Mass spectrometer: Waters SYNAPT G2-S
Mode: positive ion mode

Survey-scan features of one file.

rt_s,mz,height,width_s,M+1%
698,621.298,2.9e3,43,-
698,595.281,2.0e3,51,-
702,582.313,9.5e3,18,-
702,485.286,6.4e3,43,-
702,629.329,5.6e3,34,-
702,391.297,4.5e3,43,-
702,524.299,3.3e3,44,-
702,401.228,3.1e3,30,-
702,496.270,2.5e3,21,-
702,563.296,2.4e3,47,-
707,335.218,1.1e4,14,-
707,425.303,1.1e4,25,-
707,447.306,8.9e3,18,-
707,501.317,8.8e3,18,-
707,503.333,8.0e3,34,-
707,657.355,8.0e3,30,-
707,395.292,6.2e3,55,-
707,271.205,6.0e3,26,-
707,597.337,5.7e3,30,-
707,585.333,5.1e3,55,-
707,263.163,4.0e3,30,-
707,357.202,3.4e3,42,-
707,399.213,3.0e3,48,-
707,313.272,2.8e3,64,-
707,535.321,2.7e3,25,-
707,347.183,1.9e3,30,-
707,343.188,1.9e3,34,-
711,536.331,9.7e3,21,-
711,253.194,8.3e3,43,-
711,558.314,7.5e3,34,28
711,844.052,7.2e3,18,-
711,469.290,6.8e3,78,-
711,441.296,4.2e3,78,-
711,469.329,4.1e3,26,-
711,844.250,3.3e3,21,-
711,303.194,3.2e3,25,-
711,339.288,3.1e3,48,-
711,165.091,1.8e3,48,-
716,415.319,1.0e4,60,-
716,491.111,6.6e3,42,39
720,407.293,9.5e3,18,-
720,359.218,8.9e3,26,-
720,351.213,8.2e3,21,-
720,315.052,8.0e3,42,-
720,333.204,6.7e3,21,-
720,133.065,5.8e3,26,-
720,379.297,3.5e3,73,-
720,315.194,3.4e3,25,-
720,459.344,3.0e3,51,-
720,165.048,2.4e3,51,-
720,373.196,2.0e3,39,-
720,118.087,1.6e3,39,-
723,221.153,9.5e3,26,-
723,194.959,6.3e3,39,-
723,401.192,4.9e3,25,-
723,196.975,4.7e3,39,-
723,361.200,4.7e3,25,-
723,461.263,4.3e3,30,-
723,325.215,4.3e3,39,-
723,227.143,3.5e3,39,-
723,213.970,2.8e3,30,-
723,235.168,2.7e3,21,-
723,540.363,2.6e3,26,-
723,257.190,2.5e3,35,-
723,275.200,2.5e3,17,-
723,496.338,2.4e3,30,-
723,214.967,2.1e3,25,-
723,115.054,2.1e3,34,-
723,118.066,2.0e3,77,-
728,423.324,9.5e3,21,-
728,560.331,6.8e3,47,56
728,253.996,6.2e3,39,-
728,343.225,5.4e3,25,-
728,504.309,4.2e3,21,-
728,273.006,3.0e3,42,-
728,363.153,3.0e3,17,-
732,399.326,1.0e4,17,-
732,538.347,7.0e3,69,-
732,820.519,4.6e3,25,-
732,822.537,4.2e3,30,-
732,481.289,3.3e3,47,-
732,226.985,2.8e3,30,-
732,100.957,2.0e3,47,-
732,319.190,1.9e3,21,-
732,238.002,1.6e3,21,-
732,443.247,1.4e3,47,-
737,457.329,1.1e4,12,-
737,279.092,1.0e4,78,23
737,639.285,9.8e3,44,-
737,506.324,9.5e3,17,-
737,645.295,8.3e3,42,-
737,421.270,6.2e3,30,37
737,657.251,5.5e3,47,-
737,416.322,4.4e3,30,-
737,329.248,4.0e3,64,-
737,283.205,3.3e3,47,-
737,139.988,3.0e3,69,-
737,733.555,2.6e3,30,-
741,365.318,9.7e3,14,-
741,481.297,4.9e3,37,-
741,754.536,2.8e3,51,-
741,659.249,2.5e3,39,-
746,581.305,6.8e3,26,-
746,221.081,4.1e3,56,-
750,216.063,3.5e3,25,-
753,269.226,1.1e4,65,-
758,524.368,7.9e3,17,-
758,625.320,5.1e3,60,-
758,443.254,2.0e3,25,-
762,195.029,1.0e4,47,-
762,237.076,9.2e3,47,-
762,179.034,7.4e3,14,-
762,153.003,7.3e3,17,-
762,215.179,7.2e3,26,-
762,134.993,5.6e3,14,-
762,240.097,5.0e3,46,-
762,327.230,4.9e3,39,-
762,137.009,3.5e3,39,-
767,548.292,8.6e3,90,-
771,258.109,9.6e3,37,-
776,155.010,8.0e3,25,-
776,527.312,5.2e3,39,-
776,822.554,4.9e3,21,-
783,374.267,1.1e4,21,-
783,608.387,1.0e4,26,-
783,584.235,7.0e3,16,-
783,133.086,4.1e3,34,-
783,177.112,3.6e3,34,-
783,831.568,3.2e3,34,-
783,802.475,2.4e3,60,-
788,818.506,1.0e4,43,55
788,787.503,7.2e3,56,-
788,429.319,3.1e3,69,-
788,703.569,2.0e3,78,-
792,772.580,6.6e3,44,-
792,459.348,4.8e3,37,-
792,758.632,1.9e3,48,-
797,527.874,5.4e3,18,-
797,758.614,4.4e3,53,-
801,774.559,9.4e3,34,-
801,461.835,6.4e3,16,-
801,736.488,6.3e3,21,-
801,514.374,6.3e3,18,-
801,549.886,4.3e3,18,-
801,788.604,3.9e3,46,-
801,773.548,2.8e3,55,-
801,221.138,2.6e3,30,-
801,800.569,2.2e3,26,-
801,689.557,1.7e3,26,-
806,746.474,9.4e3,25,-
806,799.525,8.8e3,46,-
806,824.522,8.3e3,30,-
806,824.572,7.7e3,21,-
806,737.450,7.3e3,39,-
806,549.360,6.8e3,30,-
806,635.485,5.1e3,25,80
806,597.484,4.8e3,81,-
806,832.512,4.7e3,16,-
806,839.564,4.1e3,21,-
806,768.489,3.7e3,25,-
806,740.455,3.2e3,48,-
806,820.572,3.1e3,51,-
806,646.275,3.0e3,18,-
810,503.251,6.5e3,18,-
813,283.262,8.6e3,21,-
813,843.654,2.9e3,48,-
818,806.508,1.1e4,64,-
818,241.195,6.2e3,30,-
818,808.089,5.0e3,38,-
818,524.405,4.2e3,21,-
818,808.129,4.0e3,30,88
818,807.439,2.8e3,26,-
818,806.813,2.7e3,48,86
818,807.188,2.4e3,35,-
822,772.543,6.7e3,30,-
822,807.948,4.9e3,39,73
822,807.225,4.7e3,25,-
822,808.062,4.2e3,34,59
822,808.253,4.1e3,38,-
822,807.493,3.9e3,60,91
822,807.336,3.8e3,35,92
822,311.256,3.6e3,99,-
822,807.281,3.4e3,35,70
822,807.251,2.5e3,30,-
822,807.993,2.3e3,46,-
822,807.068,2.1e3,35,-
827,133.101,8.5e3,39,-
827,665.454,7.7e3,25,-
827,282.278,7.5e3,43,-
827,686.433,6.5e3,18,-
827,121.101,6.3e3,43,-
827,671.496,5.1e3,43,-
827,480.379,5.0e3,21,-
827,808.048,4.2e3,48,59
827,807.963,3.3e3,43,113
827,676.450,3.3e3,39,-
827,834.520,3.0e3,30,-
827,807.642,2.6e3,48,-
827,807.111,2.5e3,57,138
831,773.506,9.4e3,21,-
